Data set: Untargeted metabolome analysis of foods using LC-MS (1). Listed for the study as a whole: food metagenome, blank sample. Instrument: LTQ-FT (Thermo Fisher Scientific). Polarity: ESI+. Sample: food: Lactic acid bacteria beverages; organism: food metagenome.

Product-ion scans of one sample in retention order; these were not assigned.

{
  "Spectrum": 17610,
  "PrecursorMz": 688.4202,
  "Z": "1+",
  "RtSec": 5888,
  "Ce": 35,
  "mz_array": [407.404,463.282,516.072,567.308,669.635,671.315],
  "intensity_array": [36,80,39,653,38,1000]
}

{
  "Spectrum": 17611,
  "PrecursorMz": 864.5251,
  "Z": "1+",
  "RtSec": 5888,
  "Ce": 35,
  "mz_array": [311.275,432.731,435.296,477.434,490.178,507.103,637.020,639.596,654.901,672.643,699.342,743.056,743.673,758.691,803.308,818.532,847.105,848.044],
  "intensity_array": [58,50,32,96,61,51,46,54,42,41,71,323,66,82,43,41,1000,35]
}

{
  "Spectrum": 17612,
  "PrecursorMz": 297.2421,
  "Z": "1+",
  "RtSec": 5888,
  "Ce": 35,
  "mz_array": [138.995,197.055,211.053,237.044,239.237,243.166,261.261,279.178],
  "intensity_array": [56,141,31,34,248,45,78,1000]
}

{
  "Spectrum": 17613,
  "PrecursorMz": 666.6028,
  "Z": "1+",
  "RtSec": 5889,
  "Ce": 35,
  "mz_array": [227.248,231.066,261.295,321.279,336.312,389.975,392.952,399.288,431.178,480.410,504.500,516.512,522.732,595.735,606.569,610.592,617.925,620.639,625.485,639.381,648.467,649.539],
  "intensity_array": [337,260,252,176,175,297,229,517,176,279,414,405,1000,167,177,460,240,225,334,252,677,479]
}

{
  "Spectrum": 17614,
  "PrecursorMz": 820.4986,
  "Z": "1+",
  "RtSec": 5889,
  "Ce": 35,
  "mz_array": [329.313,373.205,419.258,477.349,566.919,595.327,596.455,609.219,699.167,700.310,715.324,785.967,803.260,804.467],
  "intensity_array": [33,49,33,150,47,64,33,34,453,251,45,66,1000,783]
}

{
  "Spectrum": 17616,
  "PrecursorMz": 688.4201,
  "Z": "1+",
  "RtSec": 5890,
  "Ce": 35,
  "mz_array": [300.964,463.188,523.090,567.217,670.419,671.292],
  "intensity_array": [48,67,57,979,81,1000]
}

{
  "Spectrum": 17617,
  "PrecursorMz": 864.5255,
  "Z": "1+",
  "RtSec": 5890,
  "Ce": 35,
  "mz_array": [329.347,639.466,743.368,803.285,847.362],
  "intensity_array": [63,42,451,50,1000]
}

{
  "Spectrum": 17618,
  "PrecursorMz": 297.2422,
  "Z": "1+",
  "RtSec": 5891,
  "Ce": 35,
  "mz_array": [138.919,197.084,225.106,237.138,239.285,255.167,279.156],
  "intensity_array": [88,152,41,84,212,39,1000]
}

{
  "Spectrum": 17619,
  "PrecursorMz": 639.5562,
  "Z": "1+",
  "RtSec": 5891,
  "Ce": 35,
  "mz_array": [249.072,369.158,371.347,382.281,387.116,389.148,389.802,404.659,407.227,491.443,535.297,565.183,580.160,596.880,598.164,603.457,608.521,611.670,612.544,620.975,621.575,622.467],
  "intensity_array": [69,180,292,81,358,896,130,140,80,74,86,68,60,205,162,196,88,308,59,57,1000,159]
}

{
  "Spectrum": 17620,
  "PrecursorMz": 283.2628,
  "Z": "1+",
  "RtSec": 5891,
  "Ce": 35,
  "mz_array": [95.040,115.045,121.111,136.864,148.950,150.983,163.134,164.897,168.941,207.227,225.117,239.172,241.224,247.308,265.245,266.304],
  "intensity_array": [90,54,42,48,44,58,70,56,49,76,93,35,31,375,1000,35]
}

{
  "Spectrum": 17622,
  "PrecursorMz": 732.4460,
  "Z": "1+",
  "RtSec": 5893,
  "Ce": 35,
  "mz_array": [507.321,611.296,715.233],
  "intensity_array": [48,879,1000]
}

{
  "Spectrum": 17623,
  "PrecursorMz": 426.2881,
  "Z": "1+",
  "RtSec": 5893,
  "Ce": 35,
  "mz_array": [159.073,163.142,169.036,170.927,228.264,263.225,265.072,280.248,281.216,311.213,339.396,351.856,357.161,366.178,371.725,384.852,395.306,398.205,403.070,408.144],
  "intensity_array": [63,75,69,42,117,39,48,36,83,37,138,61,110,73,40,89,116,97,45,1000]
}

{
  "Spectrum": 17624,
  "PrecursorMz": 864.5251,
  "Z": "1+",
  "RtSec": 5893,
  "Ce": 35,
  "mz_array": [251.177,325.184,329.320,353.119,373.383,477.411,612.166,639.533,699.344,743.351,761.658,803.146,846.281,847.418],
  "intensity_array": [38,31,61,59,35,58,31,38,48,525,33,41,55,1000]
}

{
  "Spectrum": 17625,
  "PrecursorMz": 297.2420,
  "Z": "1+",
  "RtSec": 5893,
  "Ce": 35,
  "mz_array": [197.072,239.262,279.230,281.083],
  "intensity_array": [195,276,1000,40]
}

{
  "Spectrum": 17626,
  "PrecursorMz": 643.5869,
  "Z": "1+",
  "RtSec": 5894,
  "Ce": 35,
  "mz_array": [202.904,218.030,313.187,333.969,388.963,391.183,488.085,525.298,536.062,554.861,562.531,571.436,580.059,585.780,597.181,599.021,604.462,607.477,624.768,625.551,626.251,626.935],
  "intensity_array": [480,279,224,413,353,363,257,227,401,489,312,293,262,249,204,509,198,1000,700,687,394,280]
}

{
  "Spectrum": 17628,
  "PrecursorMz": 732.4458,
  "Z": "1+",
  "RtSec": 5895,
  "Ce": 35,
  "mz_array": [507.301,611.321,714.011,714.705,715.411],
  "intensity_array": [162,757,38,93,1000]
}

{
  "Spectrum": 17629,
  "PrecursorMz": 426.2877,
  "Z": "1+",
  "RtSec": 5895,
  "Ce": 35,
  "mz_array": [186.167,191.222,216.146,245.111,263.232,314.124,332.157,339.230,346.046,351.353,357.156,364.423,377.323,379.917,385.339,390.950,395.147,395.907,398.203,408.316,409.163,417.021],
  "intensity_array": [88,87,87,66,116,57,57,238,95,64,319,51,230,46,430,494,241,98,364,1000,132,131]
}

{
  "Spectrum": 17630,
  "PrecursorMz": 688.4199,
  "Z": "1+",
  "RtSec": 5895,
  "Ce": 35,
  "mz_array": [435.311,463.374,567.220,568.253,671.222,672.316],
  "intensity_array": [32,71,489,566,1000,891]
}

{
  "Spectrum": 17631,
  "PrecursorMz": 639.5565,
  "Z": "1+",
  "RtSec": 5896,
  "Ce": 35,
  "mz_array": [233.070,326.687,373.293,387.296,389.352,390.880,405.719,407.265,425.229,430.269,442.920,513.563,564.480,565.839,569.372,582.927,593.373,595.173,603.616,611.389,619.606,621.500],
  "intensity_array": [108,88,85,269,1000,67,243,225,123,113,160,118,142,112,62,177,61,53,196,379,56,898]
}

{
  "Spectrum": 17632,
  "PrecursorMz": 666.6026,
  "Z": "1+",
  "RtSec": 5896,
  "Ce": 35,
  "mz_array": [215.244,251.786,275.086,327.258,349.057,353.361,417.322,467.489,553.216,561.448,564.277,599.677,603.001,612.180,612.817,616.791,617.404,620.389,628.823,630.496,648.460,649.256],
  "intensity_array": [142,105,109,183,274,139,85,426,99,147,168,321,172,121,79,92,295,329,342,1000,994,119]
}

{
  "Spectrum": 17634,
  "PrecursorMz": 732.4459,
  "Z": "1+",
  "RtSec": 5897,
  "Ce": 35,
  "mz_array": [373.114,507.068,523.158,611.242,715.291],
  "intensity_array": [72,121,100,1000,941]
}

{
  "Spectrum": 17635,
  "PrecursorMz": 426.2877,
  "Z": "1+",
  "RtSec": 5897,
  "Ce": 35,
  "mz_array": [153.111,175.054,203.081,205.040,229.031,247.031,268.302,277.138,281.211,311.034,332.385,339.286,353.276,354.136,362.425,390.427,391.094,394.301,407.459,408.250,409.275,410.040],
  "intensity_array": [64,88,67,50,49,73,47,69,210,56,89,170,57,56,49,318,180,65,215,1000,400,56]
}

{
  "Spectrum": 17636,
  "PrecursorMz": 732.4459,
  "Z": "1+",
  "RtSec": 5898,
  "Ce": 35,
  "mz_array": [311.192,507.312,611.209,612.215,715.271,716.277],
  "intensity_array": [35,80,853,406,1000,514]
}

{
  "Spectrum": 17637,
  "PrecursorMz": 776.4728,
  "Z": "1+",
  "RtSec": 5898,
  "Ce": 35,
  "mz_array": [477.418,507.344,551.436,611.420,637.391,655.261,758.632,759.282],
  "intensity_array": [51,40,135,47,36,699,81,1000]
}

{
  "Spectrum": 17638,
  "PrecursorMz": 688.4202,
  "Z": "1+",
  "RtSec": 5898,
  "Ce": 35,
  "mz_array": [463.169,464.271,567.206,568.305,670.625,671.270,672.299],
  "intensity_array": [61,83,832,695,43,1000,934]
}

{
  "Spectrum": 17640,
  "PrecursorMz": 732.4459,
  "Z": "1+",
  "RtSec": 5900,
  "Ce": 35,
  "mz_array": [507.249,611.233,612.241,715.195,716.299],
  "intensity_array": [51,606,378,1000,436]
}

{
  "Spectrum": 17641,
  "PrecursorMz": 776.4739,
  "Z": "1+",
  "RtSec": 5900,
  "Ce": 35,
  "mz_array": [551.499,655.281,759.299],
  "intensity_array": [82,624,1000]
}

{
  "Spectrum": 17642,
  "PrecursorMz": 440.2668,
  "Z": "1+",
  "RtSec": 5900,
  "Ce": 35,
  "mz_array": [152.804,174.863,184.921,210.969,225.106,261.073,295.112,353.047,355.007,355.905,359.280,377.292,386.268,391.422,394.768,403.453,404.475,405.145,421.653,422.340,423.060,423.813],
  "intensity_array": [54,69,86,55,66,66,73,170,53,57,111,66,109,77,83,72,73,247,328,1000,127,57]
}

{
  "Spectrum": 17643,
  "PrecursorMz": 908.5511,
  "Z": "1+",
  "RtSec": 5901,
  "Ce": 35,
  "mz_array": [309.025,310.963,355.414,373.229,397.377,428.879,441.434,443.073,477.383,523.208,609.275,637.528,655.265,683.291,697.493,743.433,787.350,794.881,803.254,890.631,891.349,891.975],
  "intensity_array": [68,115,181,76,62,74,45,103,140,55,48,90,60,52,58,156,1000,50,71,216,663,131]
}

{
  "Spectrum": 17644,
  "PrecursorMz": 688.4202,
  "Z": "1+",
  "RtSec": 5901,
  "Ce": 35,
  "mz_array": [324.858,463.372,567.173,568.246,671.288,672.368],
  "intensity_array": [39,62,713,539,997,1000]
}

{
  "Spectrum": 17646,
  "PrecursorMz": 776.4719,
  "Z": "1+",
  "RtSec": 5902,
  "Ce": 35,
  "mz_array": [265.166,477.350,551.338,655.267,759.285],
  "intensity_array": [34,68,50,663,1000]
}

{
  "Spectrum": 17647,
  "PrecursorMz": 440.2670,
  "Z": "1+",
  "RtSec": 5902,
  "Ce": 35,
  "mz_array": [141.074,175.148,182.998,241.151,245.295,261.033,284.292,285.341,289.173,338.211,343.283,353.284,355.044,357.092,367.998,373.178,384.260,387.137,404.817,421.718,422.354,423.320],
  "intensity_array": [73,166,94,88,113,218,146,75,94,91,112,197,128,81,96,86,139,181,433,541,1000,374]
}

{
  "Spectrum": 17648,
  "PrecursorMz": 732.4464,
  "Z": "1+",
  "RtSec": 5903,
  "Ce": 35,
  "mz_array": [477.203,507.295,508.351,611.225,612.276,697.127,714.660,715.280,716.160],
  "intensity_array": [40,85,32,1000,336,34,43,939,579]
}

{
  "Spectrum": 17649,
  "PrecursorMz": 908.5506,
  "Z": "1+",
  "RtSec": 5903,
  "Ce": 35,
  "mz_array": [327.670,329.166,340.950,359.295,397.197,417.121,433.378,520.922,529.837,548.839,567.279,639.472,644.112,653.045,681.038,712.013,786.804,787.493,794.088,873.246,891.123,891.756],
  "intensity_array": [52,342,131,120,309,146,188,212,147,367,147,128,56,35,183,35,353,431,170,146,1000,173]
}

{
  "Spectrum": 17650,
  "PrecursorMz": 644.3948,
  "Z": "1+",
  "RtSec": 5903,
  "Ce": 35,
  "mz_array": [419.278,523.127,627.220],
  "intensity_array": [112,662,1000]
}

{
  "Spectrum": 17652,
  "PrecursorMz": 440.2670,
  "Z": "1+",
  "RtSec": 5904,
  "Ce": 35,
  "mz_array": [147.115,191.080,218.816,240.305,246.041,255.195,271.322,277.146,285.150,295.217,297.700,311.385,326.266,337.158,340.063,370.787,387.013,404.416,412.765,422.027,423.482,424.140],
  "intensity_array": [51,53,162,54,90,120,116,82,112,238,61,121,140,64,117,183,402,246,65,1000,109,114]
}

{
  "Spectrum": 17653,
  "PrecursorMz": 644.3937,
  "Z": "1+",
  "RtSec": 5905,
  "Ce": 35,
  "mz_array": [419.106,522.626,523.282,627.232],
  "intensity_array": [89,92,516,1000]
}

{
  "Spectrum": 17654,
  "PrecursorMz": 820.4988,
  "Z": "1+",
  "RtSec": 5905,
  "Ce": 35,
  "mz_array": [329.240,477.379,507.065,595.298,655.642,699.319,715.481,803.189,803.873],
  "intensity_array": [31,45,34,59,46,542,55,1000,39]
}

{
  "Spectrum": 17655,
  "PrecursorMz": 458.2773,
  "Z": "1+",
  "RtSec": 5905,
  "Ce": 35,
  "mz_array": [205.136,205.833,229.920,237.289,244.976,253.254,259.316,354.112,358.414,363.320,367.121,373.115,377.046,399.356,409.090,411.482,417.466,422.769,427.125,439.529,440.495,441.408],
  "intensity_array": [48,63,60,63,46,84,99,73,48,83,154,56,104,85,114,94,96,47,312,101,1000,740]
}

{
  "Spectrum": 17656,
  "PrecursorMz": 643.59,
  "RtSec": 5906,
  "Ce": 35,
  "mz_array": [301.340,313.998,329.174,396.137,415.694,446.944,472.045,489.448,509.997,541.324,546.520,565.500,573.399,576.761,585.789,593.593,594.870,611.508,614.516,625.445,626.421,627.787],
  "intensity_array": [108,98,94,117,106,96,101,147,173,158,200,96,135,114,160,280,312,309,156,1000,365,254]
}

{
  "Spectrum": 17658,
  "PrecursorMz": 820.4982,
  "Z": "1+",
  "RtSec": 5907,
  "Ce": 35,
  "mz_array": [311.102,329.365,338.979,477.242,549.021,609.316,655.267,699.315,803.347],
  "intensity_array": [77,113,37,43,30,68,39,698,1000]
}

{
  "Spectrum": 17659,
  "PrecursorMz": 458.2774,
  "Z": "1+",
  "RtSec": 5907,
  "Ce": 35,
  "mz_array": [176.895,203.205,205.054,207.012,259.085,277.323,313.262,319.352,390.284,391.451,398.196,400.369,404.426,405.066,408.493,409.383,417.005,427.088,439.073,440.177,441.275,443.300],
  "intensity_array": [55,121,72,149,56,111,78,157,164,65,99,124,301,117,60,274,104,382,215,625,1000,55]
}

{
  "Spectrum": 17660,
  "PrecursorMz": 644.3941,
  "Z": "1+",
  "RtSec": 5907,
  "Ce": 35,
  "mz_array": [419.263,523.246,627.170],
  "intensity_array": [62,638,1000]
}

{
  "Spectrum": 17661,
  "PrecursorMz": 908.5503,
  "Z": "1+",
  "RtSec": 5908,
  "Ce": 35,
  "mz_array": [309.158,329.275,373.294,443.657,477.328,485.585,521.043,523.148,578.058,639.467,683.384,699.250,704.296,722.630,787.362,847.269,863.684,890.283,891.273,891.937],
  "intensity_array": [43,118,32,51,185,71,97,32,34,31,60,39,34,32,562,76,37,40,1000,66]
}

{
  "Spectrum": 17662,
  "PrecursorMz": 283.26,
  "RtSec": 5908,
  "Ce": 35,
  "mz_array": [80.950,95.009,96.920,108.984,115.045,120.914,122.976,135.126,136.975,142.929,177.086,191.136,207.202,221.181,224.896,229.199,237.292,239.291,247.164,255.218,265.175,266.938],
  "intensity_array": [125,48,61,139,98,92,167,171,85,119,94,65,134,66,347,55,45,41,528,71,1000,80]
}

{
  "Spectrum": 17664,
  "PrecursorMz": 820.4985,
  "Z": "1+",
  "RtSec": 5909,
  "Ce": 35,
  "mz_array": [283.306,329.334,352.941,375.239,417.426,433.187,477.470,507.295,521.038,523.443,550.273,551.226,567.036,595.298,655.378,699.267,725.576,741.622,746.753,759.377,802.655,803.373],
  "intensity_array": [33,70,54,44,44,61,63,42,56,48,33,40,69,258,39,963,56,47,31,50,180,1000]
}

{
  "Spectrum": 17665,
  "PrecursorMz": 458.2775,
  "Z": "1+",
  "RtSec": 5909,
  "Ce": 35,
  "mz_array": [172.966,179.105,205.170,207.106,264.857,266.069,314.849,326.754,357.359,383.281,386.985,390.663,409.270,410.297,413.338,416.142,417.388,421.900,427.066,439.310,440.363,441.256],
  "intensity_array": [72,85,179,111,253,111,229,88,88,89,116,177,312,241,67,104,111,75,563,467,1000,533]
}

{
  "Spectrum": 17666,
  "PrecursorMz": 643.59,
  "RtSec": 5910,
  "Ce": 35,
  "mz_array": [227.075,296.053,311.957,327.959,335.344,344.391,355.336,365.279,392.412,397.152,410.150,475.270,478.069,527.623,533.824,559.157,571.284,573.345,587.537,594.534,625.844,626.590],
  "intensity_array": [182,116,101,127,106,109,117,146,154,142,184,109,217,78,182,84,229,217,78,86,1000,148]
}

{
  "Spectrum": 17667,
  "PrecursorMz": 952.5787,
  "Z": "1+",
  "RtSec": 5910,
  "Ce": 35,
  "mz_array": [309.031,311.131,314.868,353.015,397.362,431.003,432.678,477.373,520.309,521.249,525.358,563.370,583.214,683.331,727.544,831.328,848.319,871.462,934.732,935.506,937.021],
  "intensity_array": [49,39,39,30,59,45,53,143,53,43,43,51,59,67,38,467,61,84,244,1000,58]
}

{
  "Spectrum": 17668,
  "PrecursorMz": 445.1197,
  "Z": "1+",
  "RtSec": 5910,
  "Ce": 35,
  "mz_array": [341.144,358.703,382.059,389.257,395.311,398.393,399.254,426.383,427.368,429.114],
  "intensity_array": [88,34,35,35,66,32,31,54,96,1000]
}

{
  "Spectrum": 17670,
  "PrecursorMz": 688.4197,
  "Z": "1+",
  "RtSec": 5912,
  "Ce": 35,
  "mz_array": [463.207,567.237,653.100,670.613,671.248],
  "intensity_array": [110,833,30,108,1000]
}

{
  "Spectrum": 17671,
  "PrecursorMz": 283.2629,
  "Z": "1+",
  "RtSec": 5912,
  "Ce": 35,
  "mz_array": [94.908,106.868,109.064,110.997,121.082,135.165,136.899,149.092,151.067,163.108,165.201,180.958,197.208,225.011,247.169,255.154,265.244,266.256],
  "intensity_array": [75,63,67,53,54,61,40,226,93,66,89,50,37,108,446,32,1000,76]
}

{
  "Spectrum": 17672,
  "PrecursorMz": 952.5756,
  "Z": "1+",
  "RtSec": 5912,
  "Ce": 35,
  "mz_array": [329.181,329.792,355.207,430.495,432.730,477.353,521.632,567.011,655.255,670.989,699.521,701.664,794.565,829.211,831.355,906.559,933.884,935.284,936.120],
  "intensity_array": [165,37,34,37,94,77,38,34,34,32,38,56,31,36,255,50,96,1000,126]
}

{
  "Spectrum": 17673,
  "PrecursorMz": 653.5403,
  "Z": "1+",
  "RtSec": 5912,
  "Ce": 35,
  "mz_array": [247.122,323.345,325.118,327.104,342.373,356.429,371.143,383.216,389.391,397.318,403.424,407.079,425.169,443.474,498.045,553.531,565.463,579.127,583.424,591.921,597.233,635.530],
  "intensity_array": [79,72,62,50,75,56,77,56,130,60,104,81,84,167,67,42,53,52,184,48,292,1000]
}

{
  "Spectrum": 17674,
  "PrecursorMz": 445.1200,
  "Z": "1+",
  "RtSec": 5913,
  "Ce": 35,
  "mz_array": [341.182,413.373,426.155,427.322,429.086],
  "intensity_array": [145,38,48,62,1000]
}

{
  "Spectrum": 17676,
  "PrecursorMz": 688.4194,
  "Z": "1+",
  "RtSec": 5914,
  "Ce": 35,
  "mz_array": [463.231,567.294,670.656,671.281],
  "intensity_array": [149,1000,104,781]
}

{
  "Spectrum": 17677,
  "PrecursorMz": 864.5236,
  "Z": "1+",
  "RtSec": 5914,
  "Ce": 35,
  "mz_array": [397.180,401.343,415.294,477.251,479.318,593.174,743.351,803.802,845.990,847.378],
  "intensity_array": [71,87,107,65,42,38,492,79,52,1000]
}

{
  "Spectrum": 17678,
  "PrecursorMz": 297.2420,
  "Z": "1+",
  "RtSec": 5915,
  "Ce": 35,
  "mz_array": [132.973,197.095,211.204,239.185,243.048,261.271,279.246,288.724],
  "intensity_array": [33,104,51,189,51,50,1000,81]
}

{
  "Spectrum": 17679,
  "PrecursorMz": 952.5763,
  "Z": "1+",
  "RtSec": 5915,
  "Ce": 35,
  "mz_array": [262.313,299.182,311.040,416.722,477.323,503.183,520.634,548.549,550.518,567.459,611.221,653.074,701.628,727.154,769.093,823.626,831.469,857.158,934.209,935.261,935.995,936.996],
  "intensity_array": [89,52,83,67,75,80,64,46,64,73,95,157,81,92,59,124,226,67,59,1000,773,44]
}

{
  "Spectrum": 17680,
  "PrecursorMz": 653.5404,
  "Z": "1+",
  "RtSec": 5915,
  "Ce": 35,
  "mz_array": [204.988,265.235,306.326,381.028,383.272,385.391,394.028,407.383,410.889,415.161,425.031,458.752,471.208,497.513,543.629,570.377,583.144,597.667,599.654,610.114,635.724,637.130],
  "intensity_array": [66,155,79,72,462,166,138,84,61,75,108,87,98,125,149,137,138,95,130,128,1000,306]
}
